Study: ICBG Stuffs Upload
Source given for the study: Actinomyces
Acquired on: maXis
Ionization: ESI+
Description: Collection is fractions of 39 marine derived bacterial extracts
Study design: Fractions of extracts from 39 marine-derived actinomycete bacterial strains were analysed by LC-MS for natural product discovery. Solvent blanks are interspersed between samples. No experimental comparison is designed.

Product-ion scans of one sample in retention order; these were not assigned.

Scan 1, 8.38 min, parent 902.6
peak_list = [(135.0, 16), (159.0, 29), (172.2, 21), (193.1, 19), (201.4, 16), (223.0, 17), (227.0, 100), (260.2, 16), (282.1, 18), (297.1, 18), (299.1, 22), (362.9, 28), (387.0, 16), (430.9, 31), (462.3, 18), (463.9, 19), (483.1, 23), (499.9, 17), (525.0, 16), (650.4, 16), (666.1, 17), (703.6, 20), (773.1, 17), (838.1, 22), (898.6, 20), (899.6, 24), (901.1, 26), (902.6, 90)]

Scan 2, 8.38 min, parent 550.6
peak_list = [(62.9, 21), (69.3, 19), (109.1, 19), (153.1, 20), (165.9, 20), (168.5, 20), (193.0, 21), (193.0, 23), (205.1, 20), (249.1, 19), (264.3, 21), (277.1, 19), (298.3, 34), (303.2, 19), (323.1, 22), (351.0, 20), (355.3, 18), (383.2, 20), (400.9, 22), (415.3, 22), (447.1, 21), (461.3, 18), (469.2, 19), (489.5, 19), (501.5, 19), (548.3, 34), (548.5, 18), (550.6, 100)]

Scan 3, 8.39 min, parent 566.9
peak_list = [(91.0, 15), (111.0, 19), (123.0, 16), (135.0, 16), (148.6, 18), (159.0, 75), (195.1, 15), (211.1, 17), (218.6, 15), (226.9, 100), (256.1, 14), (257.6, 15), (296.3, 17), (309.2, 20), (357.3, 15), (429.3, 14), (434.2, 17), (448.5, 15), (451.2, 15), (451.2, 15), (508.3, 17), (523.4, 18), (563.5, 15), (564.4, 26), (564.5, 17), (564.9, 16), (565.3, 16), (565.4, 26)]

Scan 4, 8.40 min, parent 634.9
peak_list = [(59.0, 16), (91.0, 12), (94.6, 12), (118.1, 12), (150.4, 12), (159.0, 100), (180.0, 15), (181.1, 13), (207.0, 14), (211.7, 12), (226.9, 99), (277.1, 14), (338.3, 13), (365.2, 15), (413.3, 13), (447.2, 15), (448.8, 13), (462.4, 14), (467.0, 13), (493.2, 13), (498.8, 14), (610.1, 15), (616.5, 13), (631.4, 17), (631.8, 13), (634.5, 20), (635.0, 16), (635.1, 19)]

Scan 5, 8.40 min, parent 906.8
peak_list = [(98.1, 21), (98.2, 18), (159.0, 43), (223.1, 21), (227.0, 100), (294.9, 24), (319.1, 20), (345.0, 19), (362.9, 48), (382.4, 22), (419.0, 20), (449.2, 19), (481.3, 18), (489.0, 18), (567.0, 20), (567.2, 18), (570.8, 19), (575.4, 24), (669.0, 21), (840.2, 19), (859.3, 18), (902.6, 27), (903.1, 27), (903.4, 19), (903.4, 21), (903.6, 44), (904.1, 35), (905.2, 21)]

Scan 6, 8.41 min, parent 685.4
peak_list = [(110.9, 29), (154.2, 22), (159.0, 23), (175.1, 23), (207.2, 28), (254.5, 38), (265.5, 22), (305.2, 27), (307.2, 24), (329.1, 23), (349.0, 22), (393.2, 24), (406.3, 23), (414.3, 23), (435.3, 21), (448.3, 28), (471.4, 22), (518.4, 24), (548.8, 22), (591.7, 21), (628.6, 21), (658.8, 27), (683.4, 28), (683.5, 47), (683.5, 33), (683.6, 32), (683.6, 30), (685.4, 100)]

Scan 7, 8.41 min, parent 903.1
peak_list = [(54.5, 20), (54.9, 17), (159.0, 42), (175.0, 17), (190.9, 16), (225.0, 16), (227.0, 58), (265.0, 17), (281.5, 16), (357.2, 16), (362.9, 33), (401.1, 18), (430.9, 36), (467.1, 17), (481.1, 16), (489.4, 19), (518.1, 16), (569.8, 19), (643.8, 17), (681.4, 19), (703.7, 17), (836.3, 16), (875.1, 21), (882.2, 21), (898.0, 16), (901.1, 29), (901.6, 20), (903.1, 100)]

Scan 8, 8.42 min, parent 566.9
peak_list = [(60.7, 18), (110.3, 18), (122.0, 21), (135.1, 19), (159.0, 54), (160.0, 20), (160.1, 21), (186.1, 18), (191.8, 23), (192.2, 24), (214.0, 18), (226.9, 100), (228.0, 23), (230.9, 17), (239.0, 19), (285.0, 19), (298.1, 22), (301.2, 21), (322.3, 17), (441.3, 18), (503.4, 20), (547.3, 19), (563.4, 56), (563.5, 18), (564.4, 29), (564.6, 19), (564.8, 21), (565.4, 23)]

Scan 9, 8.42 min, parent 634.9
peak_list = [(47.3, 20), (78.7, 14), (159.0, 74), (209.0, 14), (221.2, 14), (227.0, 100), (228.0, 15), (235.1, 16), (248.9, 15), (249.1, 14), (281.3, 19), (295.9, 15), (303.1, 21), (347.3, 16), (349.2, 20), (362.9, 29), (371.3, 16), (409.4, 15), (433.3, 16), (437.2, 14), (470.4, 14), (493.3, 14), (518.3, 16), (539.3, 15), (583.4, 14), (599.9, 15), (609.4, 15), (631.6, 20)]

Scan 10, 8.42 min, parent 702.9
peak_list = [(49.6, 15), (112.7, 17), (154.0, 16), (159.0, 44), (173.1, 19), (184.1, 19), (193.1, 17), (227.0, 100), (233.1, 16), (237.1, 15), (243.1, 18), (247.1, 15), (263.2, 16), (273.6, 16), (297.0, 16), (324.1, 20), (355.1, 17), (357.2, 18), (362.9, 16), (641.5, 18), (681.9, 19), (699.5, 17), (700.3, 16), (700.4, 21), (700.5, 18), (701.0, 19), (702.5, 26), (702.8, 18)]

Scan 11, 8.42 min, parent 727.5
peak_list = [(113.0, 18), (161.0, 15), (189.0, 14), (207.0, 13), (223.1, 23), (227.0, 22), (241.1, 13), (245.1, 12), (278.1, 12), (289.2, 13), (319.2, 16), (333.2, 14), (397.1, 13), (403.0, 15), (431.0, 13), (448.3, 20), (506.4, 13), (592.8, 17), (608.9, 15), (633.4, 16), (685.4, 38), (686.4, 17), (688.4, 15), (725.4, 13), (725.5, 13), (727.2, 17), (727.4, 29), (727.5, 100)]

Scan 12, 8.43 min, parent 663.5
peak_list = [(91.0, 15), (117.0, 16), (151.1, 19), (153.0, 20), (186.2, 17), (221.1, 17), (226.9, 28), (246.1, 18), (313.2, 18), (322.2, 18), (355.3, 16), (362.2, 17), (382.4, 17), (391.3, 17), (395.2, 18), (409.3, 39), (474.4, 16), (547.5, 17), (597.1, 17), (660.4, 17), (661.0, 17), (661.4, 16), (661.4, 22), (661.5, 16), (662.0, 21), (663.4, 31), (663.5, 100), (663.6, 18)]

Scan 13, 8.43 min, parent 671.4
peak_list = [(141.0, 11), (159.0, 10), (162.9, 17), (167.0, 11), (195.1, 10), (226.9, 24), (235.1, 13), (251.1, 10), (278.2, 12), (278.3, 10), (300.9, 10), (312.3, 11), (319.2, 10), (327.0, 11), (335.2, 14), (336.8, 11), (340.3, 10), (353.6, 11), (359.2, 12), (363.2, 12), (484.3, 10), (635.9, 11), (641.4, 10), (667.9, 11), (668.8, 14), (669.5, 45), (671.4, 100), (671.5, 27)]

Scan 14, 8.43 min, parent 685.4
peak_list = [(68.5, 28), (105.1, 26), (123.1, 27), (144.1, 31), (149.1, 25), (226.1, 25), (230.9, 28), (262.6, 30), (289.0, 25), (311.3, 24), (318.1, 27), (321.2, 43), (347.5, 26), (385.3, 28), (417.3, 24), (450.4, 28), (451.2, 24), (471.4, 28), (473.4, 26), (519.3, 30), (617.3, 26), (654.8, 36), (681.5, 26), (682.5, 36), (682.6, 29), (683.4, 32), (683.5, 31), (685.4, 100)]

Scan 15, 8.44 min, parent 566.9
peak_list = [(47.4, 25), (59.4, 17), (97.9, 17), (116.0, 16), (126.1, 17), (153.1, 17), (159.0, 83), (161.0, 19), (162.9, 17), (163.1, 18), (167.8, 24), (209.1, 17), (223.9, 21), (227.0, 100), (227.9, 28), (231.0, 25), (246.1, 19), (283.1, 17), (310.3, 18), (359.1, 17), (435.3, 19), (440.3, 17), (449.3, 17), (548.6, 17), (563.4, 18), (563.8, 19), (565.4, 29), (567.0, 18)]

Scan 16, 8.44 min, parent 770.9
peak_list = [(50.8, 11), (148.9, 11), (151.0, 15), (159.0, 38), (207.1, 11), (208.0, 12), (226.9, 12), (227.0, 100), (228.0, 14), (246.2, 11), (256.8, 12), (272.9, 12), (328.0, 11), (362.9, 16), (363.2, 11), (363.2, 10), (388.4, 10), (430.9, 13), (430.9, 14), (474.9, 11), (521.4, 11), (604.7, 11), (621.4, 10), (625.1, 12), (685.4, 12), (697.5, 10), (768.5, 15), (770.7, 11)]

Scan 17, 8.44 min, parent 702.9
peak_list = [(69.5, 9), (152.1, 11), (159.0, 15), (166.1, 10), (169.0, 8), (172.2, 9), (199.0, 11), (207.0, 9), (227.0, 100), (227.0, 8), (230.2, 9), (239.1, 8), (268.3, 8), (289.1, 9), (312.7, 10), (328.8, 8), (344.2, 8), (362.9, 11), (430.9, 9), (453.4, 8), (476.3, 10), (555.0, 10), (570.8, 8), (572.5, 10), (699.5, 8), (700.5, 9), (702.6, 8), (703.1, 9)]

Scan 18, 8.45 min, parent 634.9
peak_list = [(91.0, 16), (124.0, 19), (154.0, 16), (159.0, 100), (159.1, 18), (169.0, 17), (172.1, 20), (179.1, 16), (184.1, 17), (197.1, 24), (201.0, 17), (202.1, 18), (227.0, 85), (227.0, 17), (257.2, 18), (267.0, 16), (289.3, 16), (319.2, 16), (351.2, 17), (353.3, 16), (391.3, 19), (465.6, 18), (499.4, 17), (593.3, 16), (631.5, 20), (632.5, 22), (634.6, 18), (635.1, 20)]

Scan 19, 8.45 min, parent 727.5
peak_list = [(88.3, 7), (128.0, 7), (133.1, 8), (170.1, 8), (177.1, 7), (207.1, 8), (212.0, 9), (227.0, 9), (283.3, 7), (300.1, 7), (317.1, 7), (349.2, 7), (410.8, 7), (415.1, 8), (443.0, 7), (457.4, 7), (592.9, 7), (619.7, 8), (685.4, 16), (686.4, 10), (686.5, 10), (709.5, 7), (725.4, 22), (725.6, 8), (725.7, 7), (727.4, 8), (727.5, 100), (727.6, 10)]

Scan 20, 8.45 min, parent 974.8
peak_list = [(45.4, 19), (49.5, 17), (51.1, 17), (72.2, 19), (113.3, 22), (135.0, 18), (173.1, 15), (203.0, 21), (226.2, 20), (227.0, 100), (275.1, 18), (294.9, 20), (310.2, 19), (362.9, 49), (417.0, 24), (430.9, 32), (494.0, 18), (498.9, 16), (536.1, 17), (583.5, 18), (593.1, 18), (786.8, 16), (864.3, 15), (971.5, 26), (972.2, 16), (973.3, 33), (975.1, 24), (975.2, 42)]

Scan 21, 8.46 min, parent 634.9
peak_list = [(159.0, 62), (160.0, 17), (201.2, 25), (227.0, 100), (228.0, 23), (237.6, 17), (239.0, 19), (259.1, 18), (271.0, 19), (277.1, 17), (283.3, 17), (305.2, 19), (310.3, 18), (323.0, 18), (331.9, 17), (468.8, 25), (473.3, 22), (476.4, 19), (493.4, 17), (500.8, 18), (527.4, 18), (532.3, 18), (544.5, 17), (618.6, 17), (632.5, 17), (634.5, 18), (634.8, 21), (634.9, 22)]

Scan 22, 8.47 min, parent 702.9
peak_list = [(54.7, 11), (138.1, 10), (149.0, 10), (149.1, 10), (159.0, 40), (161.0, 10), (171.7, 12), (177.1, 10), (213.8, 12), (219.1, 10), (221.1, 13), (222.5, 10), (227.0, 100), (234.2, 11), (294.9, 12), (356.1, 11), (362.9, 29), (397.3, 12), (437.3, 10), (498.9, 13), (559.5, 10), (635.4, 10), (637.5, 10), (659.3, 11), (679.3, 10), (699.5, 17), (699.5, 28), (700.4, 11)]

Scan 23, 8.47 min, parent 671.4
peak_list = [(61.7, 10), (62.3, 10), (88.1, 10), (139.8, 15), (149.1, 10), (150.1, 11), (162.1, 10), (167.1, 19), (216.1, 12), (227.0, 17), (237.1, 10), (264.9, 10), (329.1, 11), (329.2, 10), (340.3, 11), (340.7, 10), (391.3, 12), (414.3, 10), (445.3, 10), (462.0, 12), (505.2, 11), (554.4, 10), (571.5, 11), (669.4, 15), (669.5, 15), (671.4, 100), (671.5, 20), (671.5, 17)]

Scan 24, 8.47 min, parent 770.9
peak_list = [(60.8, 13), (121.3, 9), (130.7, 9), (159.0, 42), (160.0, 10), (162.0, 9), (168.1, 9), (184.0, 11), (226.1, 10), (226.5, 9), (227.0, 100), (239.1, 10), (254.9, 10), (294.9, 9), (296.9, 10), (362.9, 17), (382.3, 9), (387.2, 10), (421.3, 10), (430.9, 12), (447.9, 11), (537.0, 10), (537.9, 10), (551.2, 9), (612.8, 9), (680.8, 9), (770.5, 12), (770.6, 10)]

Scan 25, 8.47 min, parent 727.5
peak_list = [(101.1, 10), (106.7, 8), (108.0, 8), (135.0, 8), (138.1, 7), (144.9, 9), (173.2, 9), (225.1, 8), (234.8, 8), (253.0, 8), (257.0, 10), (267.1, 7), (276.4, 8), (287.2, 8), (299.0, 9), (311.3, 8), (313.1, 8), (319.2, 8), (345.9, 10), (388.1, 8), (492.6, 8), (663.3, 9), (685.4, 23), (686.4, 16), (725.5, 11), (725.5, 13), (727.5, 100), (727.7, 9)]

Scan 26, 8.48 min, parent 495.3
peak_list = [(62.7, 8), (67.2, 8), (157.1, 8), (159.0, 12), (183.7, 8), (207.1, 12), (226.9, 13), (229.1, 8), (235.0, 10), (235.1, 11), (254.7, 7), (273.1, 11), (292.9, 8), (307.1, 9), (319.8, 8), (320.8, 10), (330.1, 8), (333.4, 8), (334.6, 8), (359.3, 8), (368.4, 9), (386.2, 8), (439.2, 7), (457.3, 8), (471.4, 8), (492.8, 8), (493.3, 8), (495.3, 100)]

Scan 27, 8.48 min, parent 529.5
peak_list = [(145.0, 24), (146.6, 20), (177.1, 23), (190.5, 26), (207.0, 23), (218.2, 26), (226.9, 20), (266.3, 21), (302.9, 22), (351.2, 20), (373.3, 21), (377.2, 20), (392.4, 26), (393.3, 22), (415.4, 20), (418.3, 24), (446.4, 22), (461.3, 20), (469.4, 20), (483.5, 20), (489.4, 23), (500.4, 27), (527.4, 19), (527.4, 43), (529.4, 40), (529.4, 26), (529.5, 100), (529.5, 23)]

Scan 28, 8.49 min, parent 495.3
peak_list = [(69.9, 10), (71.9, 10), (91.4, 10), (94.1, 8), (120.1, 11), (140.8, 15), (147.1, 9), (159.0, 15), (207.1, 12), (209.0, 11), (211.3, 13), (223.1, 10), (226.9, 11), (237.1, 9), (253.1, 11), (259.1, 8), (265.1, 9), (289.1, 10), (309.1, 10), (437.2, 10), (439.3, 9), (439.3, 8), (441.2, 10), (472.7, 9), (492.3, 8), (492.4, 11), (495.3, 100), (495.4, 9)]

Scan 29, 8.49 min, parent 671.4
peak_list = [(133.0, 18), (149.0, 12), (193.1, 12), (201.6, 11), (222.0, 11), (227.0, 28), (271.0, 12), (277.1, 11), (281.1, 11), (329.1, 12), (337.2, 13), (340.3, 14), (342.3, 11), (420.9, 12), (457.4, 13), (469.2, 11), (604.7, 11), (605.5, 12), (626.5, 11), (648.8, 11), (654.5, 13), (668.5, 13), (668.8, 12), (669.5, 12), (671.0, 20), (671.1, 11), (671.1, 12), (671.4, 100)]

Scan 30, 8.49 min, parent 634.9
peak_list = [(60.3, 24), (66.2, 22), (117.1, 29), (154.1, 20), (159.0, 71), (160.1, 22), (209.1, 24), (211.2, 21), (219.9, 28), (221.2, 20), (227.0, 100), (227.3, 19), (229.0, 25), (268.3, 22), (283.3, 21), (289.2, 19), (308.9, 22), (310.3, 33), (337.1, 21), (351.2, 25), (356.3, 22), (484.5, 23), (493.3, 20), (535.4, 20), (541.4, 24), (593.4, 23), (619.4, 21), (632.5, 27)]
